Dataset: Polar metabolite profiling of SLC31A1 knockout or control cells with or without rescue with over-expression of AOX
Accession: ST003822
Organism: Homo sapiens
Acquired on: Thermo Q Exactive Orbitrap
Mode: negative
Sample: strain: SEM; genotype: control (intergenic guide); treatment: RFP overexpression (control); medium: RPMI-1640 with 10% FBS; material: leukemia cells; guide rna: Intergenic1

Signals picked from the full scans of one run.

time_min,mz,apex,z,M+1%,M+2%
0.15,121.030,3.1e5,-,-,-
0.20,135.945,2.1e5,-,-,-
0.27,135.945,2.2e5,-,-,-
0.34,121.030,3.2e5,-,-,-
0.55,89.025,3.3e5,-,-,-
0.60,155.001,6.6e4,-,-,-
0.62,121.030,3.2e5,-,-,-
0.67,80.965,4.0e5,-,-,-
0.74,91.022,3.5e5,-,-,-
0.84,121.030,3.1e5,-,-,-
1.01,91.022,3.8e5,1,3,-
1.16,121.030,3.3e5,-,-,-
1.45,819.524,2.0e5,1,49,-
1.45,867.524,1.3e5,1,46,-
1.45,821.538,1.0e5,-,-,-
1.45,869.538,7.0e4,-,-,-
1.47,534.303,9.0e4,-,-,-
1.48,747.522,3.8e5,-,-,-
1.48,865.511,1.8e5,1,61,-
1.48,773.540,1.0e5,-,-,-
1.50,484.306,2.8e5,-,-,-
1.50,788.552,1.1e6,1,49,-
1.50,654.306,8.9e5,1,28,5
1.50,883.542,5.7e5,1,60,-
1.50,786.536,3.8e5,1,43,-
1.50,836.552,3.7e5,1,58,-
1.50,339.201,2.9e5,1,19,-
1.50,812.550,2.2e5,1,42,-
1.50,838.568,2.0e5,1,46,-
1.50,775.556,1.7e5,-,-,-
1.50,911.572,1.1e5,-,-,-
1.50,98.398,1.1e5,-,-,-
1.52,325.185,9.6e5,1,19,-
1.52,265.148,1.1e5,-,-,-
1.52,463.265,8.8e4,-,-,-
1.53,311.169,1.1e6,1,20,-
1.53,297.154,6.0e5,1,13,-
1.53,834.534,4.3e5,1,54,-
1.53,760.521,3.6e5,1,41,-
1.53,861.558,2.7e5,1,57,-
1.53,945.363,1.3e5,1,58,-
1.53,857.526,1.3e5,1,62,-
1.53,393.770,1.2e5,2,60,-
1.53,282.281,1.1e5,-,-,-
1.53,298.943,9.3e4,-,-,-
1.53,913.587,8.4e4,-,-,-
1.53,833.523,6.6e4,-,-,-
1.55,626.275,1.3e5,-,-,-
1.55,722.518,6.2e5,-,-,-
1.55,764.531,5.4e5,1,56,-
1.55,281.249,4.6e5,1,25,-
1.55,284.260,4.5e5,-,-,-
1.55,810.535,3.3e5,1,51,-
1.55,179.017,2.3e5,-,-,-
1.55,863.572,2.2e5,-,-,-
1.55,269.249,2.0e5,-,-,-
1.55,241.218,1.8e5,-,-,-
1.55,746.517,1.2e5,-,-,-
1.55,223.029,1.2e5,-,-,-
1.55,716.528,1.2e5,-,-,-
1.55,738.512,1.2e5,-,-,-
1.55,341.061,1.1e5,-,-,-
1.55,289.024,9.7e4,-,-,-
1.55,279.233,9.4e4,-,-,-
1.55,388.157,7.9e4,-,-,-
1.57,364.988,1.3e6,1,17,15
1.57,276.988,7.1e5,1,19,-
1.57,312.291,4.0e5,1,23,-
1.57,485.992,2.1e5,-,-,-
1.57,257.990,2.0e5,-,-,-
1.57,388.062,1.5e5,-,-,-
1.57,328.287,1.4e5,-,-,-
1.57,363.979,1.4e5,-,-,-
1.57,289.980,1.0e5,-,-,-
1.57,265.029,1.1e6,1,12,-
1.57,766.547,8.2e5,1,56,15
1.57,180.013,7.8e5,-,-,-
1.57,275.980,6.9e5,-,-,-
1.57,259.984,4.5e5,-,-,-
1.57,750.552,4.3e5,1,69,23
1.57,391.025,4.3e5,-,-,-
1.57,420.034,4.3e5,1,22,-
1.57,748.534,4.2e5,1,39,-
1.57,224.003,4.2e5,-,-,-
1.57,212.003,3.4e5,-,-,-
1.57,305.019,3.3e5,-,-,-
1.57,151.981,2.9e5,-,-,-
1.57,168.966,2.8e5,-,-,-
1.57,185.969,2.3e5,-,-,-
1.57,122.991,2.2e5,-,-,-
1.57,423.229,1.9e5,-,-,-
1.57,105.751,1.8e5,-,-,-
1.57,94.753,1.8e5,-,-,-
1.57,154.963,1.7e5,-,-,-
1.57,774.547,1.7e5,-,-,-
1.57,337.013,1.6e5,-,-,-
1.57,108.004,1.5e5,-,-,-
1.57,210.041,1.5e5,-,-,-
1.57,378.806,1.4e5,-,-,-
1.57,866.563,1.4e5,-,-,-
